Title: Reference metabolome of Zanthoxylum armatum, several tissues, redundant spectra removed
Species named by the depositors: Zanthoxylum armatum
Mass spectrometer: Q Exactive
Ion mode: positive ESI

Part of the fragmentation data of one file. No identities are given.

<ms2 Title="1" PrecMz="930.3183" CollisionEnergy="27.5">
<mz>71.0738 72.0816 79.0549 81.0706 139.0993 151.0392 229.0498 362.0414 363.0867 367.0803 376.0571 377.0656 379.0816 380.0893 381.0971 387.0868 391.0809 393.0970 394.1047 405.0964 427.1187 443.1528 455.1137 461.1608 471.1440 473.1248 489.1550 544.1965 558.2126 559.2203 560.2282 577.2309 578.2386 738.2544 912.3066</mz>
<relInt>7.4 13.6 6.1 5.0 19.2 50.9 5.8 11.2 11.4 7.3 5.3 53.1 5.9 12.0 7.6 9.5 18.9 26.3 6.8 8.9 4.0 6.1 4.6 4.7 5.4 8.9 16.6 10.3 22.2 58.0 100.0 29.7 35.1 14.6 28.4</relInt>
</ms2>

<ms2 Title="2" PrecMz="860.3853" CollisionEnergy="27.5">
<mz>67.0552 129.0703 136.0077 137.0598 145.0656 151.0755 157.0653 162.0682 172.0889 173.0600 174.0667 175.0757 176.0835 177.0913 187.0757 188.0837 189.0912 201.0916 203.1069 205.0871 231.1018 241.0859 249.1120 291.1010 409.8992 711.2404 729.2557</mz>
<relInt>8.8 9.2 6.5 58.9 13.5 22.0 18.5 7.7 8.4 15.3 7.8 23.1 7.4 12.0 11.5 13.7 100.0 29.6 25.2 9.1 25.7 18.7 27.4 11.9 6.8 18.2 13.7</relInt>
</ms2>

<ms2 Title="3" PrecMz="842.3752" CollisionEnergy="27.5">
<mz>67.0549 69.0706 79.0550 81.0706 83.0863 91.0548 93.0702 95.0860 97.1018 105.0706 117.0708 119.0864 125.0969 160.0889 184.0733 189.1114 227.1281 245.1383 258.7136 268.0221 293.0774 313.2733 335.2581 483.3674 646.6669 741.0507 833.6767</mz>
<relInt>75.0 42.6 54.5 80.6 30.1 31.7 36.7 30.9 55.2 42.2 32.6 26.1 44.0 29.0 72.3 43.4 100.0 63.5 28.0 31.1 27.2 65.8 33.9 70.1 29.7 26.7 31.8</relInt>
</ms2>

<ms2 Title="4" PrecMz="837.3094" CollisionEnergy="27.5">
<mz>173.0217 174.0296 394.0965 645.1962 739.2322 753.2121 767.2307 768.2387 769.2454 811.8104 837.3094</mz>
<relInt>2.1 1.6 1.0 3.1 1.9 1.2 3.1 24.8 8.2 1.0 100.0</relInt>
</ms2>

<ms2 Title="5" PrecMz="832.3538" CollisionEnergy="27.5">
<mz>129.0701 131.0495 137.0599 145.0649 151.0755 157.0649 158.0729 161.0601 172.0884 173.0599 174.0678 175.0755 177.0912 187.0756 188.0835 189.0912 201.0912 203.1068 205.0858 213.0913 215.1062 217.0856 231.1017 241.0862 249.1128 291.1017 307.0968 309.1119 320.1044 321.1124 355.1169 633.2141 663.2212 681.2330 711.2437 729.2535</mz>
<relInt>7.3 5.1 62.6 13.9 18.4 9.7 6.1 6.4 10.5 9.1 7.8 21.0 9.5 12.3 13.2 100.0 29.0 33.2 7.5 9.0 6.0 5.5 27.2 14.8 21.7 6.5 8.6 5.3 5.6 7.0 5.6 5.6 7.1 8.1 11.6 5.5</relInt>
</ms2>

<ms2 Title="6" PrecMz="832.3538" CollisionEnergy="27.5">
<mz>129.0702 137.0599 145.0649 151.0756 157.0651 158.0728 159.0807 161.0598 172.0885 173.0601 174.0680 175.0758 176.0834 177.0915 187.0755 188.0835 189.0912 191.1067 201.0912 202.0991 203.1068 213.0912 219.1012 231.1017 249.1126 279.1017 291.1005 307.0964 321.1115 351.1236 368.1238 369.1338 633.2126 663.2230 681.2325 711.2458</mz>
<relInt>5.9 44.2 18.1 24.1 8.0 5.4 15.3 7.2 16.6 8.1 7.2 15.6 6.4 8.8 10.6 18.8 100.0 6.3 17.1 11.5 36.6 8.2 12.5 35.4 54.2 5.4 5.4 5.9 5.6 6.8 6.3 9.9 8.1 8.0 10.2 8.2</relInt>
</ms2>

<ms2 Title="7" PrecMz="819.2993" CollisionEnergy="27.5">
<mz>151.0760 173.0215 335.0903 363.0841 364.0919 365.1009 366.1099 407.1115 409.1261 423.3727 433.1664 616.2106 627.1830 721.2288 749.2239 750.2286 751.2348 819.2991</mz>
<relInt>0.9 1.0 1.0 1.2 2.4 2.4 1.0 3.5 6.1 0.9 2.0 1.0 1.9 1.5 1.3 21.9 6.7 100.0</relInt>
</ms2>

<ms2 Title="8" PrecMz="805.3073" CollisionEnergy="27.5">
<mz>81.0342 145.0649 151.0755 172.0885 174.0678 188.0834 189.0912 201.0912 203.1067 219.1016 227.1067 231.1018 249.1125 357.1336 385.1276</mz>
<relInt>11.2 5.1 100.0 4.3 5.5 7.2 33.8 6.0 9.7 15.2 5.3 15.4 11.0 6.0 4.3</relInt>
</ms2>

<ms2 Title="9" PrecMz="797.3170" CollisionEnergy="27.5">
<mz>129.0701 137.0598 145.0651 151.0392 151.0755 157.0650 159.0807 160.0883 173.0601 174.0678 175.0757 177.0912 187.0755 188.0835 189.0912 191.1068 201.0911 203.1067 205.1225 213.0916 215.1068 219.1018 219.1380 227.1073 228.1146 229.1226 231.1015 239.1067 241.1228 243.1383 255.1381 257.1538 269.1531 271.1694 299.1644 797.3166</mz>
<relInt>13.3 60.5 18.6 15.7 59.3 18.1 15.1 22.0 11.9 11.3 20.4 21.2 20.0 21.3 79.1 100.0 41.1 31.1 22.1 13.9 25.7 16.2 39.1 12.2 14.0 12.9 12.4 12.9 12.9 37.1 13.2 33.4 11.8 33.5 25.0 12.8</relInt>
</ms2>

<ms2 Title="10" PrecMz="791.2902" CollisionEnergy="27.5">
<mz>81.0343 145.0649 151.0756 188.0835 189.0913 203.1068 219.1019 231.1018 249.1127 357.1338</mz>
<relInt>11.7 4.1 100.0 5.1 24.2 5.9 17.1 11.1 8.3 5.5</relInt>
</ms2>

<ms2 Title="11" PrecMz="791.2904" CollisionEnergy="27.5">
<mz>81.0343 137.0599 145.0650 151.0756 188.0836 189.0913 201.0914 203.1069 219.1018 227.1070 231.1019 249.1127 357.1339</mz>
<relInt>12.9 5.8 4.6 100.0 5.6 23.8 4.2 6.8 15.1 5.1 13.6 9.3 6.3</relInt>
</ms2>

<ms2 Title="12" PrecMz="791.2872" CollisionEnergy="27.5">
<mz>58.0661 145.0287 160.0760 175.0754 177.0549 205.1339 336.1233 543.2346 747.2980 791.2875</mz>
<relInt>100.0 10.4 11.0 4.2 19.7 4.0 5.3 6.5 5.3 33.4</relInt>
</ms2>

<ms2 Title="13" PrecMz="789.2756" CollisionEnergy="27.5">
<mz>81.0343 135.0443 145.0649 151.0755 173.0600 188.0834 189.0912 203.1067 219.1017 231.1018 249.1125 385.1283</mz>
<relInt>12.2 7.8 4.1 100.0 5.0 4.7 19.1 5.0 15.1 9.5 8.2 5.3</relInt>
</ms2>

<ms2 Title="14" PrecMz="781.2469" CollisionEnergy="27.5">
<mz>79.0551 81.0342 151.0755 177.0160 177.0915 184.0735 271.0945 363.0856 378.1076 379.1173 409.1267 425.1211 426.1289 781.2469</mz>
<relInt>3.8 5.1 15.5 9.2 8.1 4.7 33.0 3.5 30.0 6.0 32.3 74.2 75.1 100.0</relInt>
</ms2>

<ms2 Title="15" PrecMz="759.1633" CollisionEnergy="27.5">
<mz>56.9656 98.9759 110.9758 116.9864 128.9862 140.9862 143.0018 146.9966 152.9865 158.9967 161.0125 170.9967 177.0073 182.9966 189.0072 201.0072 213.0074 219.0178 231.0182 237.0284 243.0180 261.0284 273.0289 279.0390 291.0387 321.0494 333.0490 351.0599 381.0704 399.0810 417.0474 435.0574 441.0919 501.1133 543.1235 723.1838</mz>
<relInt>5.5 55.3 26.2 16.3 21.8 5.9 11.9 6.6 4.2 28.3 6.7 42.2 12.5 23.8 27.9 57.7 4.9 39.8 5.7 17.6 26.0 100.0 7.0 39.0 15.3 31.2 4.6 9.6 16.3 10.8 94.7 5.6 84.1 9.9 4.7 4.7</relInt>
</ms2>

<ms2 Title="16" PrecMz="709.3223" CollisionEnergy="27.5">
<mz>153.0184 287.0552</mz>
<relInt>4.3 100.0</relInt>
</ms2>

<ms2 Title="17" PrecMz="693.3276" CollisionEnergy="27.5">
<mz>271.0603</mz>
<relInt>100.0</relInt>
</ms2>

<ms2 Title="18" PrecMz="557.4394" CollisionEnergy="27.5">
<mz>69.4548 557.4395</mz>
<relInt>2.1 100.0</relInt>
</ms2>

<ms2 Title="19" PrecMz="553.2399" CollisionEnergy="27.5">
<mz>160.0758 177.1024</mz>
<relInt>100.0 17.0</relInt>
</ms2>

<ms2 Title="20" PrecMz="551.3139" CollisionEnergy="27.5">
<mz>57.0709 69.0708 81.0705 93.0707 95.0860 160.0759 303.0520 551.3141</mz>
<relInt>1.4 1.1 1.1 1.1 1.7 1.3 1.4 100.0</relInt>
</ms2>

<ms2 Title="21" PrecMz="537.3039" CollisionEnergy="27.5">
<mz>104.1075 537.3041</mz>
<relInt>0.5 100.0</relInt>
</ms2>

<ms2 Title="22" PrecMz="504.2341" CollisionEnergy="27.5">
<mz>138.0550</mz>
<relInt>100.0</relInt>
</ms2>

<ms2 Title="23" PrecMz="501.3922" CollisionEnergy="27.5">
<mz>61.0293 69.8904 74.0973 79.0549 81.0706 85.0291 95.0862 97.0293 107.0860 265.2521 339.2888 387.9953 501.3923</mz>
<relInt>0.9 0.5 0.6 0.6 1.0 1.2 1.0 0.5 0.5 0.5 1.0 0.6 100.0</relInt>
</ms2>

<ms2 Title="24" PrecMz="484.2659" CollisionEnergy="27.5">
<mz>58.0660 118.0866</mz>
<relInt>5.9 100.0</relInt>
</ms2>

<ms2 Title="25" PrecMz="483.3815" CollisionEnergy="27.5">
<mz>89.0604 133.0860 283.1763 483.3816</mz>
<relInt>0.8 1.1 0.9 100.0</relInt>
</ms2>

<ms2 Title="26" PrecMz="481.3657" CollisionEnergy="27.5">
<mz>55.0552 67.0549 69.0706 81.0707 89.0606 93.0701 107.0861 109.1012 125.0957 191.1049 215.1070 247.1689 273.1830 275.9962 283.1763 314.7071 341.2463 409.3075 465.2611 481.3658</mz>
<relInt>0.6 0.7 0.7 1.1 0.8 0.9 1.1 0.8 0.6 0.8 0.6 0.7 1.8 0.6 0.8 0.5 1.4 1.7 0.6 100.0</relInt>
</ms2>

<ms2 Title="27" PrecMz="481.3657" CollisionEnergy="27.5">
<mz>54.9624 72.1046 81.0704 89.0605 161.1630 197.7722 440.2950 481.3658</mz>
<relInt>0.9 0.9 1.8 1.2 0.9 0.8 0.9 100.0</relInt>
</ms2>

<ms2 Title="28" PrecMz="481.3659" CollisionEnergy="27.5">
<mz>70.0950 81.0705 95.0862 463.2203 481.3660</mz>
<relInt>0.8 0.6 0.5 0.5 100.0</relInt>
</ms2>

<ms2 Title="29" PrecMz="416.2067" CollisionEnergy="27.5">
<mz>81.0708 91.0544 119.0859 120.0884 245.1913 309.1054</mz>
<relInt>29.4 36.7 100.0 39.1 31.5 36.3</relInt>
</ms2>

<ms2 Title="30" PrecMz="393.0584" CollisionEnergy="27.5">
<mz>61.0921 82.1043 94.8605 221.1019 393.0571</mz>
<relInt>8.6 9.2 10.1 10.0 100.0</relInt>
</ms2>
